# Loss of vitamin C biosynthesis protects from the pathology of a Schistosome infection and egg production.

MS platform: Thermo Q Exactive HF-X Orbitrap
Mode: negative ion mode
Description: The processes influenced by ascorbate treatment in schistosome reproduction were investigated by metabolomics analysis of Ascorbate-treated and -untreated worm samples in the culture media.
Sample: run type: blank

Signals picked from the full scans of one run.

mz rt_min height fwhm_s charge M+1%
84.990 5.50 8.3e4 8 - -
306.069 5.52 2.8e5 14 - -
141.020 5.52 2.4e5 46 - -
156.981 5.52 2.4e5 7 - -
268.946 5.52 2.2e5 8 - -
210.901 5.52 1.8e5 11 - -
591.001 5.52 1.6e5 10 - -
111.009 5.52 1.4e5 10 - -
213.954 5.52 1.4e5 8 - -
569.007 5.52 1.1e5 7 - -
447.090 5.54 1.8e6 8 1 21
307.112 5.54 1.8e6 13 1 22
325.071 5.54 7.8e5 7 - -
229.135 5.54 7.0e5 11 1 13
473.032 5.54 4.1e5 7 - -
207.051 5.54 3.4e5 123 - -
490.981 5.54 2.6e5 8 - -
489.005 5.54 2.5e5 10 - -
606.975 5.54 2.3e5 8 - -
79.959 5.54 2.3e5 5 - -
451.037 5.54 1.9e5 5 - -
92.051 5.54 1.6e5 8 - -
724.946 5.54 1.5e5 10 - -
181.072 5.54 1.5e5 8 - -
150.039 5.54 1.5e5 19 - -
315.254 5.54 1.0e5 11 - -
103.040 5.56 6.9e5 30 - -
371.036 5.58 1.5e6 7 1 9
237.083 5.58 6.9e5 12 - -
195.855 5.58 4.5e5 7 - -
237.097 5.58 3.7e5 7 - -
161.046 5.58 3.2e5 19 - -
615.142 5.58 3.0e5 8 - -
225.394 5.58 2.5e5 18 - -
224.023 5.58 1.9e5 5 - -
749.086 5.58 1.8e5 5 - -
136.011 5.58 1.3e5 14 - -
352.082 5.58 1.2e5 5 - -
77.825 5.58 1.1e5 24 - -
197.852 5.60 4.6e5 6 - -
374.953 5.60 3.2e5 6 - -
141.048 5.60 2.6e5 25 - -
631.116 5.60 2.3e5 6 - -
281.099 5.60 2.0e5 14 - -
395.081 5.60 1.7e5 8 - -
179.958 5.60 1.3e5 7 - -
220.996 5.60 1.2e5 17 - -
300.493 5.60 1.1e5 17 - -
210.038 5.60 1.0e5 7 - -
319.095 5.62 1.4e6 11 1 12
335.069 5.62 7.4e5 10 - -
259.074 5.62 5.7e5 14 - -
370.958 5.62 4.6e5 7 - -
372.955 5.62 4.0e5 6 - -
257.240 5.62 4.0e5 18 - -
99.009 5.62 2.7e5 9 - -
388.116 5.62 2.0e5 8 - -
283.255 5.62 1.7e5 22 - -
275.048 5.62 1.6e5 11 - -
213.150 5.62 1.6e5 39 - -
119.032 5.62 1.5e5 33 - -
136.863 5.62 1.4e5 5 - -
172.106 5.62 1.3e5 44 - -
185.082 5.62 1.0e5 9 - -
159.030 5.62 8.0e4 6 - -
174.829 5.64 1.5e6 8 - -
127.001 5.64 7.0e5 14 - -
174.827 5.64 7.0e5 8 - -
237.023 5.66 1.5e6 6 - -
757.254 5.66 4.9e5 11 - -
773.227 5.66 4.8e5 11 1 42
176.826 5.66 4.6e5 9 - -
322.069 5.66 3.7e5 6 - -
125.899 5.66 2.8e5 47 - -
255.225 5.66 2.2e5 19 - -
255.156 5.66 1.8e5 14 - -
127.003 5.66 1.2e5 8 - -
202.988 5.66 1.2e5 8 - -
140.035 5.66 1.1e5 38 - -
136.007 5.66 9.9e4 6 - -
123.902 5.67 1.1e6 100 - -
269.212 5.67 3.7e5 40 - -
122.025 5.67 2.0e5 14 - -
130.039 5.67 1.4e5 12 - -
94.030 5.67 1.2e5 10 - -
1033.308 5.67 1.0e5 10 - -
77.848 5.67 8.4e4 22 - -
120.038 5.69 6.7e5 104 - -
79.957 5.69 4.6e5 10 - -
185.118 5.69 3.5e5 20 - -
142.051 5.69 2.3e5 9 - -
555.130 5.69 1.7e5 8 - -
751.237 5.69 1.5e5 5 - -
189.088 5.69 1.2e5 9 - -
789.201 5.69 1.2e5 12 - -
238.089 5.71 1.1e6 12 - -
142.975 5.71 3.1e5 11 - -
199.134 5.71 2.3e5 19 - -
136.863 5.71 2.1e5 9 - -
93.973 5.71 1.7e5 9 - -
119.011 5.71 1.6e5 19 - -
758.256 5.71 1.5e5 10 - -
238.092 5.73 1.5e6 10 - -
453.166 5.73 9.5e5 7 1 24
125.900 5.73 5.0e5 23 - -
197.808 5.73 3.6e5 5 - -
735.272 5.73 2.0e5 9 - -
240.099 5.73 2.0e5 14 - -
141.067 5.73 1.9e5 10 - -
137.036 5.73 1.7e5 11 - -
174.934 5.73 1.6e5 10 - -
265.094 5.73 1.2e5 8 - -
115.921 5.73 1.2e5 10 - -
243.099 5.73 1.1e5 9 - -
113.061 5.73 1.1e5 28 - -
193.065 5.73 1.0e5 6 - -
240.132 5.73 8.3e4 9 - -
129.039 5.75 1.6e6 12 - -
203.083 5.75 1.4e6 19 1 15
237.100 5.75 1.2e6 10 - -
152.886 5.75 1.1e6 6 - -
75.009 5.75 1.0e6 15 - -
185.057 5.75 8.1e5 8 - -
224.093 5.75 7.6e5 8 - -
256.094 5.75 6.3e5 8 - -
189.041 5.75 5.8e5 7 - -
237.102 5.75 5.7e5 8 - -
389.125 5.75 4.9e5 9 - -
124.991 5.75 3.9e5 7 - -
494.193 5.75 3.0e5 8 - -
114.020 5.75 3.0e5 15 - -
370.162 5.75 2.7e5 7 - -
173.057 5.75 2.3e5 7 - -
315.120 5.75 2.2e5 12 - -
140.986 5.75 2.2e5 10 - -
166.009 5.75 1.9e5 11 - -
443.182 5.75 1.6e5 6 - -
300.491 5.75 1.5e5 26 - -
155.071 5.75 1.5e5 6 - -
179.056 5.75 1.2e5 13 - -
216.088 5.75 1.2e5 10 - -
134.897 5.75 1.1e5 7 - -
152.002 5.75 9.0e4 9 - -
115.004 5.75 7.4e4 22 - -
448.180 5.77 7.4e5 9 - -
279.099 5.77 5.3e5 9 1 28
255.237 5.77 5.2e5 7 - -
105.019 5.77 5.0e5 10 - -
164.012 5.77 5.0e5 7 - -
139.007 5.77 4.5e5 8 - -
237.071 5.77 3.5e5 11 - -
145.051 5.77 2.6e5 19 - -
139.982 5.77 2.2e5 7 - -
146.046 5.77 2.1e5 8 - -
147.030 5.77 2.1e5 46 - -
145.062 5.77 2.0e5 10 - -
148.895 5.77 1.9e5 11 - -
144.030 5.77 1.9e5 10 - -
299.092 5.77 1.9e5 6 - -
153.067 5.77 1.8e5 10 - -
95.976 5.77 1.8e5 5 - -
102.064 5.77 1.7e5 41 - -
116.050 5.77 1.7e5 6 - -
470.193 5.77 1.6e5 5 - -
132.030 5.77 1.2e5 14 - -
242.115 5.77 1.0e5 7 - -
113.036 5.77 9.8e4 9 - -
141.019 5.77 9.1e4 10 - -
159.030 5.77 8.5e4 15 - -
229.108 5.77 7.4e4 5 - -
311.024 5.79 1.2e6 9 - -
175.072 5.79 4.9e5 8 - -
313.021 5.79 4.3e5 10 - -
232.094 5.79 3.8e5 10 - -
239.060 5.79 3.3e5 9 - -
246.110 5.79 3.2e5 6 - -
242.078 5.79 2.8e5 11 - -
216.099 5.79 2.7e5 9 - -
111.020 5.79 2.6e5 15 - -
173.082 5.79 2.6e5 8 - -
149.045 5.79 2.2e5 10 - -
201.113 5.79 2.0e5 9 - -
353.009 5.79 1.7e5 8 - -
96.960 5.79 1.3e5 7 - -
134.047 5.79 1.2e5 14 - -
201.077 5.79 1.2e5 13 - -
150.002 5.79 9.9e4 13 - -
132.868 5.81 1.4e6 18 - -
135.030 5.81 1.3e6 9 - -
259.130 5.81 1.0e6 11 1 11
136.892 5.81 9.5e5 15 - -
134.865 5.81 7.2e5 19 - -
245.114 5.81 6.7e5 13 - -
171.831 5.81 5.8e5 9 - -
136.863 5.81 3.2e5 14 - -
150.892 5.81 2.6e5 7 - -
152.872 5.81 2.5e5 11 - -
153.887 5.81 2.3e5 9 - -
172.993 5.81 2.2e5 5 - -
199.098 5.81 2.2e5 10 - -
